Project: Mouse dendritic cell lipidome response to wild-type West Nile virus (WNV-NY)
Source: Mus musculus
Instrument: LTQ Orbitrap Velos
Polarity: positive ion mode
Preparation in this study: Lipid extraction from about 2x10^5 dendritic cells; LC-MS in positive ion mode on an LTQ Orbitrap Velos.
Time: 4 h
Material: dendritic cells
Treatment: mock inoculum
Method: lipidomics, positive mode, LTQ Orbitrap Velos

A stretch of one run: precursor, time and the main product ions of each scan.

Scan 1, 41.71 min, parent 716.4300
151.1944,"5.3"
191.1645,"13.8"
207.1469,"41.7"
219.1959,"7.7"
220.2252,"4.6"
221.2272,"5.9"
285.2254,"11.7"
410.1653,"100.0"
426.2052,"3.9"
492.1221,"5.1"
498.3370,"9.1"
508.3727,"15.0"
510.3955,"7.1"
547.2156,"13.6"
548.2640,"50.9"
575.5618,"38.2"
604.3925,"34.4"
660.3101,"55.4"
681.5043,"7.3"
698.4312,"8.5"
699.5441,"13.6"
707.7118,"4.6"

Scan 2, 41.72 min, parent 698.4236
135.0819,"15.1"
149.0977,"6.2"
163.1498,"4.7"
191.1451,"100.0"
311.2974,"20.1"
508.2856,"5.4"
597.2263,"4.6"
653.2926,"3.8"
698.4301,"3.4"

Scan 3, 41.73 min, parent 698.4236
191.0863,"5.3"
311.2872,"5.3"
315.2981,"2.7"
452.2254,"21.4"
508.2892,"32.3"
586.4372,"10.0"
641.8273,"5.4"
642.4299,"100.0"
643.0762,"2.9"
653.3048,"15.6"
680.6640,"3.1"
681.6518,"20.6"

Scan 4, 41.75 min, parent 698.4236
191.0834,"5.9"
311.2717,"5.0"
452.1938,"22.2"
508.2838,"36.6"
586.4605,"11.6"
642.3513,"100.0"
653.3817,"14.4"
680.6385,"3.4"
681.5200,"21.3"

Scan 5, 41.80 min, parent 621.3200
215.1236,"2.4"
223.1014,"2.5"
241.2274,"7.6"
243.1734,"2.2"
271.2099,"13.1"
279.1810,"5.7"
310.3450,"3.4"
311.3151,"6.0"
312.3664,"3.1"
335.1957,"14.9"
351.1129,"2.1"
377.1000,"3.5"
433.2330,"21.6"
434.1666,"2.4"
453.1361,"5.9"
509.2324,"41.8"
565.3044,"100.0"
566.0455,"3.4"

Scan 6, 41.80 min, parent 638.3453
337.0269,"3.9"
393.0889,"7.9"
394.0944,"7.6"
525.1838,"8.6"
526.1882,"25.8"
581.2484,"12.5"
582.2516,"100.0"

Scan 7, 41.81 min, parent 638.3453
526.2116,"3.8"
581.3206,"19.7"
582.2658,"100.0"
583.1716,"2.6"
621.3021,"40.8"

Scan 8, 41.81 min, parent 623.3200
147.1184,"8.1"
148.1218,"5.6"
189.1656,"2.5"
190.1686,"2.0"
223.0543,"1.3"
239.0494,"2.1"
245.0000,"7.4"
246.0042,"1.9"
247.0045,"1.1"
295.1123,"2.0"
296.1149,"2.3"
321.0310,"2.6"
322.0351,"1.6"
352.1802,"1.1"
377.0953,"3.9"
378.0983,"4.4"
379.0994,"1.5"
433.1586,"22.3"
434.1618,"42.0"
435.1645,"20.3"
566.2526,"1.0"
623.3235,"100.0"

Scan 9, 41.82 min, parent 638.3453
526.2025,"3.9"
581.3112,"19.6"
582.3060,"100.0"
621.3430,"40.3"

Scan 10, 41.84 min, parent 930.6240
565.4618,"9.0"
621.4013,"100.0"
788.7677,"2.7"
870.6862,"9.8"
912.8864,"20.9"
913.5864,"13.1"

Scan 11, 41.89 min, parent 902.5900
215.2439,"2.0"
311.2825,"3.1"
532.2915,"2.3"
601.6962,"4.0"
602.8043,"6.8"
603.6268,"100.0"
605.5270,"6.0"
621.4054,"7.0"
629.5396,"5.1"
631.4039,"2.5"
652.7334,"2.6"
797.3209,"2.8"
821.8076,"2.1"
843.4808,"2.5"
847.3193,"3.3"
857.5442,"3.3"
868.3108,"3.9"
870.2162,"2.6"
872.3561,"2.9"
884.5004,"5.1"
885.8529,"18.0"

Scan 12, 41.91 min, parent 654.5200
311.2867,"33.6"
597.3547,"2.9"
598.2931,"12.3"
599.3103,"6.2"
637.4557,"100.0"
638.1841,"2.9"

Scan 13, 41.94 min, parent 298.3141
95.9314,"3.6"
125.0935,"4.9"
153.1732,"9.8"
171.0736,"4.0"
183.2009,"6.8"
185.1872,"5.7"
207.2042,"5.4"
211.1352,"10.6"
225.2174,"9.5"
226.2294,"8.1"
241.1621,"5.5"
242.1406,"8.0"
243.2711,"16.7"
244.2551,"8.0"
245.2128,"10.6"
256.2500,"4.4"
263.2912,"39.7"
266.2716,"5.4"
280.2192,"82.1"
281.1862,"100.0"
282.1171,"4.8"
283.0075,"3.9"

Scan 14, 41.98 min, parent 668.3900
165.0331,"10.1"
223.0540,"7.6"
224.0572,"7.6"
272.2133,"6.5"
279.1172,"9.7"
280.1198,"6.5"
297.1280,"5.9"
298.1326,"5.1"
311.2971,"8.0"
353.1910,"11.2"
354.1944,"10.3"
433.1574,"6.8"
434.1617,"11.3"
435.1634,"11.3"
454.1302,"10.0"
455.1338,"11.0"
510.1942,"22.5"
511.1960,"33.6"
528.2035,"5.6"
567.2621,"5.3"
622.3207,"12.3"
623.3235,"100.0"

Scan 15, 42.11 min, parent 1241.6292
386.7794,"34.2"
409.4328,"23.0"
475.0484,"23.6"
541.4819,"25.0"
544.6351,"24.2"
621.5403,"92.2"
674.7434,"25.2"
789.6488,"33.7"
829.3901,"32.9"
863.0380,"24.2"
867.7068,"55.5"
894.9056,"37.8"
896.0483,"32.9"
908.9425,"23.9"
965.8715,"29.4"
994.7450,"31.7"
1020.9203,"25.5"
1069.9445,"32.5"
1111.7042,"31.1"
1115.5750,"25.6"
1156.9957,"28.2"
1241.6127,"100.0"

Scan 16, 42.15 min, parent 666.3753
215.1451,"2.4"
223.0542,"3.4"
271.2086,"6.6"
279.1172,"8.5"
335.1803,"11.0"
433.1585,"4.5"
453.1275,"6.4"
509.1903,"38.1"
565.2537,"17.1"
621.3166,"100.0"

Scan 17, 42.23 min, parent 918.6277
298.3473,"8.6"
311.2469,"3.8"
458.1874,"2.9"
502.5524,"2.3"
576.3441,"2.4"
621.3264,"100.0"
622.2084,"4.1"
635.6227,"3.6"
637.4022,"90.5"
644.7194,"6.3"
656.5667,"5.1"
886.3853,"5.2"
901.7266,"3.8"
909.0428,"2.8"

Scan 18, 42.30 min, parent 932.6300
265.1404,"17.5"
311.2445,"22.6"
311.9077,"8.6"
519.4840,"7.1"
565.3270,"14.7"
621.4174,"100.0"
622.2068,"11.7"
623.3856,"34.9"
638.3752,"8.7"
652.5396,"6.9"
655.4601,"8.6"
661.6709,"11.0"
682.6995,"33.3"
766.1332,"7.5"
790.8099,"15.2"
848.6429,"24.7"
855.5720,"8.1"
859.6100,"32.3"
874.6326,"29.3"
888.8091,"12.7"
914.3878,"43.0"
915.8438,"73.6"

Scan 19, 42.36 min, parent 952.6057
307.3268,"23.1"
536.2101,"15.3"
550.4518,"22.2"
564.3513,"26.2"
584.2247,"18.9"
618.4095,"27.8"
640.5798,"30.2"
643.3647,"15.3"
706.5768,"22.0"
728.7041,"60.1"
762.4130,"16.1"
784.5599,"12.4"
790.2820,"38.0"
816.3417,"36.1"
820.5911,"26.0"
894.5308,"19.1"
899.7036,"26.0"
917.8363,"16.4"
932.8077,"34.0"
934.2999,"100.0"
935.1482,"46.1"
938.1873,"12.7"

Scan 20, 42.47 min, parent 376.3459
91.0552,"34.2"
245.0000,"40.6"
264.0529,"25.4"
320.1156,"99.7"
321.0320,"100.0"

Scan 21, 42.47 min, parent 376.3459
215.2681,"3.3"
223.0970,"3.7"
319.1181,"11.6"
320.2411,"38.4"
321.0495,"100.0"
359.3307,"25.6"

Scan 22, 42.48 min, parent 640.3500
133.0872,"4.8"
214.9729,"2.8"
226.7758,"2.8"
311.2982,"12.0"
331.1342,"13.1"
332.1367,"11.8"
369.1888,"3.3"
378.0979,"5.0"
387.1990,"5.4"
388.2003,"9.7"
394.0927,"3.6"
395.0940,"8.8"
398.3040,"2.9"
433.1586,"13.3"
434.1623,"15.1"
505.4395,"3.0"
526.1893,"3.3"
527.1910,"12.0"
528.1953,"23.0"
583.2547,"28.8"
584.2572,"100.0"
622.3244,"3.7"

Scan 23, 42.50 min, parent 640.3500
311.3842,"4.1"
332.2035,"2.2"
387.1736,"5.2"
388.2683,"3.1"
433.2729,"8.7"
434.2707,"9.1"
528.3768,"2.5"
577.5803,"4.3"
582.4232,"3.0"
583.3113,"34.0"
584.2966,"100.0"
585.2533,"6.1"
594.7111,"3.0"
605.5051,"2.9"
622.3541,"10.4"
623.4359,"69.8"

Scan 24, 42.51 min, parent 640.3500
312.3350,"4.0"
332.2758,"2.6"
339.2762,"3.5"
387.3003,"6.5"
388.2034,"7.8"
433.2069,"9.2"
434.2498,"13.1"
521.9764,"2.3"
528.3175,"2.9"
582.4022,"2.8"
583.3760,"30.2"
584.3163,"100.0"
585.4092,"4.0"
594.5222,"3.8"
621.8912,"2.9"
622.7706,"8.7"
623.4342,"63.4"
624.2161,"2.7"

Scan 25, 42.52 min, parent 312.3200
97.0830,"2.4"
185.1776,"2.0"
213.2734,"2.7"
214.2253,"2.2"
227.1991,"2.5"
228.2647,"2.6"
241.1693,"2.0"
242.2224,"2.8"
256.2823,"3.1"
275.2779,"5.1"
276.2723,"11.8"
277.2881,"50.4"
294.3019,"24.3"
295.2735,"100.0"

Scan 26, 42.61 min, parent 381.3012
123.1096,"4.3"
125.1508,"3.6"
191.2249,"3.4"
219.2005,"4.3"
261.3073,"3.2"
282.3468,"10.1"
283.3224,"14.9"
291.3022,"5.6"
307.3641,"5.2"
309.3814,"25.2"
312.3762,"4.1"
320.3765,"3.4"
321.3681,"4.4"
323.3152,"4.4"
325.3279,"5.6"
335.3308,"3.7"
345.3267,"14.9"
346.3145,"3.1"
353.3577,"4.2"
362.3809,"12.8"
363.3317,"100.0"
364.3502,"9.7"

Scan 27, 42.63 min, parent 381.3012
111.1454,"3.0"
137.1754,"4.2"
151.0439,"4.6"
165.1134,"2.3"
177.1494,"3.3"
247.2890,"3.4"
257.3070,"2.8"
291.3095,"8.5"
309.3857,"25.5"
312.3173,"3.6"
317.1238,"2.3"
320.2716,"4.0"
321.3352,"6.1"
325.3783,"3.4"
327.3791,"18.9"
335.3951,"4.0"
345.3719,"21.4"
349.3601,"3.7"
353.4139,"3.0"
362.4095,"8.2"
363.3569,"100.0"
364.4063,"8.3"

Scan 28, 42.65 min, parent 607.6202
215.1559,"6.1"
241.1739,"6.0"
271.2275,"10.9"
272.1828,"10.9"
273.2568,"10.9"
279.1936,"8.9"
280.1612,"17.6"
281.1406,"6.3"
298.3296,"52.8"
299.2094,"4.3"
335.1819,"20.6"
336.2040,"40.9"
337.1807,"25.7"
413.4154,"7.5"
478.3686,"7.1"
494.2492,"10.1"
495.2941,"27.9"
550.1003,"10.3"
551.3625,"100.0"
552.5795,"5.8"
589.6021,"15.5"
590.5725,"9.9"

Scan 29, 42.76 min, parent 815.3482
116.9691,"25.7"
184.0752,"67.0"
185.0792,"6.1"
195.0381,"100.0"
205.1298,"2.1"
219.1752,"3.7"
240.1452,"2.1"
282.0707,"2.9"
292.2556,"2.2"
295.0820,"2.0"
311.2980,"6.3"
312.7111,"2.7"
495.8218,"2.5"
500.4590,"2.6"
510.1931,"2.2"
524.6240,"2.4"
537.6533,"2.2"
545.5849,"2.6"
566.2635,"2.7"
602.6029,"2.4"

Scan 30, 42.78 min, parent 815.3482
184.0423,"9.1"
194.9498,"100.0"
219.1297,"5.7"
457.2215,"3.0"
532.5259,"2.7"
559.5741,"6.7"
596.5521,"2.7"
597.6266,"3.1"
630.6328,"3.2"
651.4757,"3.2"
673.5935,"2.2"
686.4705,"4.6"
741.5449,"3.3"
755.6432,"3.8"
759.5951,"2.8"
770.5262,"3.6"
779.7681,"2.6"
780.6447,"2.7"
796.8848,"8.1"
797.6106,"4.4"
798.7054,"2.6"

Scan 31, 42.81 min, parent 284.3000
116.1260,"21.1"
129.1529,"9.8"
135.0366,"16.6"
136.1410,"5.1"
140.9831,"7.2"
149.1396,"5.2"
151.1764,"19.0"
158.2081,"15.3"
163.1004,"5.8"
168.1492,"4.5"
177.2267,"11.4"
178.1870,"12.3"
179.1964,"12.3"
185.1190,"6.0"
200.2189,"17.3"
208.0985,"6.1"
211.1930,"4.2"
228.2301,"11.2"
242.1859,"10.9"
247.2815,"20.2"
249.2986,"100.0"
266.2971,"72.2"

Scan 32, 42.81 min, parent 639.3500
120.1636,"2.4"
177.0776,"2.5"
213.2135,"2.9"
237.7409,"2.4"
247.0635,"2.5"
282.2705,"2.6"
284.2979,"3.5"
288.1046,"3.2"
323.2672,"2.3"
331.1317,"7.6"
369.1885,"4.5"
387.1974,"6.4"
394.0931,"7.7"
395.0952,"6.7"
419.4917,"2.4"
433.1583,"12.8"
462.1094,"2.2"
498.7565,"2.4"
526.1894,"8.9"
527.1921,"20.8"
582.2513,"18.5"
583.2544,"100.0"

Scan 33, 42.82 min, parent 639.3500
387.2769,"3.4"
433.2104,"12.4"
527.3326,"2.8"
581.4072,"2.5"
582.3007,"22.3"
583.2651,"90.8"
584.1562,"2.7"
621.6550,"6.9"
622.3574,"100.0"
627.7587,"2.6"

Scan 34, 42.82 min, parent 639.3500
387.3032,"2.5"
433.2118,"13.3"
527.2710,"2.8"
582.4016,"19.8"
583.3098,"89.9"
620.8691,"2.1"
621.7483,"7.0"
622.3748,"100.0"
627.8802,"2.7"

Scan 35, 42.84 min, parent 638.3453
337.0254,"3.3"
338.0327,"2.0"
393.0882,"6.9"
394.0947,"7.1"
470.1183,"2.4"
525.1915,"4.4"
526.1882,"26.1"
581.2468,"13.7"
582.2517,"100.0"

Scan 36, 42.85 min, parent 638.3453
525.2596,"2.2"
526.2145,"4.8"
581.3023,"16.3"
582.2668,"100.0"
583.2758,"2.8"
621.3186,"77.0"

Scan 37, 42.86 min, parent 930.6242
200.0042,"4.7"
335.2889,"7.2"
378.8958,"12.4"
389.3414,"5.6"
476.9557,"9.9"
482.6927,"5.1"
565.3066,"24.0"
621.4728,"100.0"
629.5919,"6.4"
631.6790,"14.5"
657.1860,"9.6"
677.4565,"7.6"
738.3875,"16.2"
740.4220,"7.6"
804.3951,"4.7"
849.1885,"16.4"
874.3801,"8.0"
885.1029,"7.4"
894.7419,"18.7"
913.1803,"29.7"
913.8550,"22.8"
915.5753,"12.4"

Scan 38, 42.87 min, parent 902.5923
311.3133,"10.5"
314.0283,"4.1"
507.6009,"2.9"
539.3256,"3.0"
601.8290,"10.4"
602.9594,"25.6"
603.6008,"100.0"
604.2965,"11.9"
605.6469,"5.4"
621.4186,"15.6"
624.5936,"4.4"
654.6620,"5.2"
801.6622,"2.9"
817.7067,"4.1"
842.8063,"4.3"
854.5435,"4.0"
857.6100,"5.8"
867.4065,"3.9"
884.6963,"7.2"
885.8309,"17.2"
886.6479,"10.6"
898.7731,"3.5"

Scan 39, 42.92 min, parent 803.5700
203.1059,"7.7"
204.1969,"3.8"
219.1151,"100.0"
220.1194,"82.4"
221.1100,"19.9"
326.2923,"2.3"
413.3022,"14.5"
505.2606,"3.9"
561.2950,"4.9"
562.2710,"5.5"
617.5780,"3.2"
618.5748,"3.3"
674.5358,"2.7"
677.4463,"4.1"
709.2637,"2.0"
729.3986,"5.8"
730.5450,"14.0"
744.1460,"2.3"
783.9723,"2.5"
784.6183,"3.5"
785.7930,"18.2"
786.5677,"41.1"

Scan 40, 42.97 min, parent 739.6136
191.1449,"19.0"
192.1484,"12.4"
213.1274,"57.8"
214.1308,"27.3"
219.1770,"22.0"
240.9988,"7.7"
303.1679,"8.1"
304.0908,"9.7"
342.1448,"10.0"
437.3177,"5.8"
493.2224,"9.7"
522.2633,"11.0"
532.2836,"46.9"
533.2871,"100.0"
545.8726,"5.8"
548.2789,"22.1"
549.2818,"39.0"
644.1589,"7.4"
660.3240,"5.8"
683.3629,"9.2"
718.5424,"5.7"
724.3854,"7.8"

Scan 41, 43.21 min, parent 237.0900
116.9694,"100.0"
134.9801,"12.7"
152.9908,"3.8"
195.0384,"66.2"

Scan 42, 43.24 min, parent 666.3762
215.1455,"2.7"
223.0544,"3.2"
271.2086,"6.9"
279.1175,"8.8"
335.1806,"11.3"
433.1586,"4.8"
453.1281,"6.3"
509.1907,"36.2"
565.2544,"14.7"
621.3172,"100.0"

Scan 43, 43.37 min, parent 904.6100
332.3041,"6.9"
335.6960,"5.3"
345.2730,"9.6"
385.3970,"6.2"
407.3717,"6.2"
549.4359,"9.5"
595.3693,"5.0"
603.7136,"32.2"
604.6722,"32.8"
605.5704,"53.6"
621.7095,"24.3"
622.6616,"7.1"
639.4827,"37.6"
686.4121,"6.8"
736.5531,"4.7"
763.4395,"11.2"
781.6254,"9.3"
844.8414,"5.1"
846.5942,"11.1"
877.1372,"9.3"
887.1523,"32.4"
887.7985,"100.0"

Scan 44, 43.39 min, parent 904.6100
353.2803,"14.0"
397.4304,"9.6"
433.1274,"13.8"
575.7571,"8.9"
577.7317,"9.1"
602.9153,"15.1"
603.7339,"19.1"
604.7205,"49.4"
605.6909,"84.9"
606.6667,"8.5"
621.5121,"49.2"
624.7415,"26.3"
633.7350,"8.5"
639.4787,"17.5"
710.6388,"12.3"
753.9691,"7.0"
818.9225,"7.0"
819.5948,"12.0"
830.4554,"7.2"
848.5201,"7.3"
886.7788,"15.7"
887.7780,"100.0"

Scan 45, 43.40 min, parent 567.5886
284.3193,"36.2"
311.2857,"7.9"
312.3191,"16.7"
495.5649,"2.3"
509.3378,"3.1"
511.2453,"8.6"
549.5320,"9.1"
550.4742,"100.0"
551.4470,"2.4"

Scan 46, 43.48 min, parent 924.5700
384.1544,"13.5"
469.7910,"12.8"
484.5691,"14.7"
488.3214,"9.5"
496.4283,"15.4"
534.7824,"17.5"
588.5463,"10.6"
627.5099,"100.0"
643.3344,"14.9"
670.6305,"15.6"
704.5708,"14.9"
706.4965,"25.0"
737.8978,"17.4"
751.5863,"9.7"
764.6033,"10.7"
788.6165,"9.2"
848.7284,"11.7"
857.5294,"12.3"
868.6627,"13.6"
889.7681,"14.1"
895.2609,"11.1"
907.0165,"55.4"

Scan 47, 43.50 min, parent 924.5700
542.5266,"21.9"
564.4979,"26.7"
617.8793,"16.6"
625.4639,"14.1"
627.5330,"71.3"
628.3119,"19.4"
640.5780,"15.9"
641.8627,"15.9"
656.4290,"15.2"
658.3995,"15.5"
661.4722,"16.7"
700.7473,"18.6"
706.5624,"34.2"
737.5050,"14.1"
752.6837,"23.5"
827.5426,"17.2"
843.7029,"17.4"
866.6938,"24.5"
868.5360,"16.6"
906.5256,"100.0"
907.6418,"32.6"
908.4128,"10.8"

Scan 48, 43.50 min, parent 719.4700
184.0753,"100.0"
185.0789,"14.7"
191.1455,"11.7"
192.1482,"8.0"
282.1080,"3.1"
289.1355,"2.5"
303.0640,"2.1"
391.1846,"2.1"
454.1152,"2.1"
500.2784,"2.5"
501.2764,"5.5"

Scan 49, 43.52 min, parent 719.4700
184.0285,"3.0"
191.1375,"5.0"
192.1432,"3.1"
533.4012,"2.9"
534.2162,"4.5"
578.5790,"6.7"
589.2996,"2.4"
590.3273,"3.0"
645.4921,"7.2"
646.4246,"24.6"
700.7800,"4.3"
701.7786,"13.3"
702.4525,"100.0"

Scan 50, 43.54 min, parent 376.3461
110.9234,"14.0"
156.9164,"11.7"
163.1948,"14.6"
245.0016,"17.4"
264.0518,"14.9"
320.1181,"32.9"
321.0311,"100.0"

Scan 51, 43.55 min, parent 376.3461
128.1366,"2.3"
218.2122,"2.7"
223.1146,"4.2"
316.2923,"2.7"
319.2219,"4.6"
320.1763,"28.7"
321.1351,"59.2"
330.2070,"4.0"
340.3134,"4.1"
348.2640,"2.6"
359.3807,"100.0"

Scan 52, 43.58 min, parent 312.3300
97.1318,"3.4"
112.1121,"2.6"
123.0830,"2.6"
126.0836,"2.9"
135.1587,"2.7"
137.1548,"3.9"
149.1135,"2.8"
165.1448,"3.4"
179.1530,"4.0"
196.2369,"2.7"
220.2443,"3.0"
228.2138,"2.6"
239.2615,"11.4"
240.2337,"30.0"
255.2711,"2.6"
256.2625,"6.6"
257.2956,"11.2"
258.2392,"21.3"
276.2579,"16.8"
277.2934,"46.1"
294.2266,"34.4"
295.2775,"100.0"

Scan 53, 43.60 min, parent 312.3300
97.0985,"4.8"
102.0088,"2.8"
109.1237,"2.8"
125.1498,"3.6"
126.1082,"3.2"
139.1782,"2.9"
157.1737,"2.5"
164.1343,"2.8"
178.1978,"2.4"
199.2483,"4.5"
200.1766,"2.8"
228.2236,"3.2"
237.1781,"2.9"
239.2629,"10.1"
240.2493,"28.8"
255.7353,"2.8"
257.3072,"10.6"
258.2727,"20.8"
276.2871,"17.2"
277.2880,"51.7"
294.3070,"34.3"
295.3333,"100.0"

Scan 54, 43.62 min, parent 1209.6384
628.1523,"15.1"
778.5559,"16.4"
794.6221,"19.5"
802.3621,"24.6"
843.5490,"14.0"
902.5762,"16.0"
927.6244,"62.3"
928.7174,"100.0"
929.4329,"15.5"
945.5483,"14.2"
968.5001,"19.1"
1024.9106,"24.2"
1047.6085,"16.1"
1080.0492,"37.3"
1080.7054,"43.2"
1120.0194,"13.5"
1136.4010,"24.3"
1172.9396,"14.1"
1190.8069,"23.3"
1191.6028,"52.4"
1192.5018,"32.4"
1203.1962,"14.8"

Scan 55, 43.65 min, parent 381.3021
111.0863,"2.0"
116.1268,"4.9"
125.1670,"2.0"
233.1512,"2.1"
249.3041,"2.1"
255.2583,"2.3"
291.2006,"6.2"
307.3461,"2.7"
309.2580,"17.6"
323.1340,"2.3"
324.2911,"7.1"
325.3099,"5.5"
327.3731,"10.8"
345.4214,"14.1"
362.3010,"7.8"
363.3133,"100.0"
364.3043,"6.8"

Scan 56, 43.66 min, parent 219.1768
95.0315,"7.0"
107.0689,"13.8"
109.1120,"7.7"
135.0953,"31.3"
137.0558,"11.8"
140.9806,"100.0"
145.0855,"19.4"
163.1593,"64.3"
173.0935,"7.0"
191.1921,"6.9"
203.9406,"5.7"

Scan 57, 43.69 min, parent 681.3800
195.0429,"7.1"
323.2602,"100.0"
327.9641,"5.4"
341.3221,"9.0"
367.3685,"5.7"
370.9827,"5.3"
379.3891,"6.7"
397.2573,"83.9"
398.1823,"5.9"
415.2572,"4.6"
425.4631,"6.7"
484.7227,"5.9"
493.5207,"9.5"
511.4558,"15.9"
622.3961,"93.5"
625.4962,"14.0"
636.3417,"4.7"
645.6650,"5.5"
663.0356,"4.8"
663.8175,"26.0"
664.5347,"10.0"
666.7421,"6.4"

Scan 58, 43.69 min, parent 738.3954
172.9812,"2.8"
181.0283,"4.6"
184.0753,"7.4"
191.1448,"11.4"
213.1271,"35.9"
227.0487,"4.6"
229.1011,"18.4"
242.1547,"4.9"
257.0637,"2.7"
313.1246,"12.1"
342.1461,"6.2"
354.1465,"3.9"
369.1879,"6.0"
419.8536,"2.5"
492.2165,"7.4"
532.2844,"95.0"
548.2654,"29.6"
584.9117,"2.5"
681.3496,"6.5"
682.3560,"7.0"
723.3879,"6.0"
738.3979,"100.0"

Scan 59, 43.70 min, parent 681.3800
195.0482,"8.5"
227.1020,"4.2"
323.2481,"100.0"
324.2678,"5.4"
341.3728,"4.6"
355.3170,"4.8"
396.2784,"6.6"
397.2101,"67.6"
399.0975,"5.7"
415.2307,"5.2"
425.3053,"7.9"
511.5368,"5.1"
533.6445,"7.7"
616.4952,"4.1"
621.5432,"20.1"
622.3711,"81.8"
623.6119,"4.3"
625.4351,"15.1"
628.4584,"4.4"
649.6523,"5.8"
663.5127,"32.0"
672.8953,"4.9"

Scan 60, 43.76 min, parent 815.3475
116.9692,"23.5"
184.0751,"53.1"
185.0788,"5.2"
195.0380,"100.0"
219.1762,"4.2"

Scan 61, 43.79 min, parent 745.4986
135.0817,"21.4"
149.0979,"10.1"
163.1494,"7.7"
184.0751,"28.2"
185.0786,"4.7"
191.1448,"100.0"
219.1757,"3.0"
298.3136,"7.7"
299.3168,"4.6"
548.3439,"2.0"
604.5433,"3.0"

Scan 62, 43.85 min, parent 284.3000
80.9784,"3.1"
96.1127,"3.8"
100.0420,"3.8"
125.1104,"4.6"
135.0666,"2.9"
138.0972,"2.7"
142.9033,"2.9"
144.1019,"2.4"
150.1366,"8.7"
152.1482,"3.5"
156.1199,"2.4"
158.1325,"2.9"
163.1691,"7.0"
164.1030,"6.0"
165.1683,"2.7"
168.0901,"2.7"
171.2025,"3.6"
178.0121,"4.2"
198.2047,"3.0"
214.1836,"5.4"
249.3015,"40.9"
267.3268,"100.0"

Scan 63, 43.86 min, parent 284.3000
81.1156,"4.5"
96.0836,"3.7"
111.0541,"3.4"
114.1254,"5.5"
115.9791,"9.0"
125.1450,"3.0"
128.0659,"2.8"
130.0536,"4.9"
139.1056,"5.8"
141.1520,"3.1"
142.1243,"3.8"
143.1236,"3.2"
144.0621,"2.8"
155.1932,"3.9"
170.9423,"2.8"
178.1986,"4.0"
186.2261,"9.8"
213.2372,"3.6"
248.2419,"42.5"
256.0396,"4.0"
266.2473,"88.3"
267.2543,"100.0"
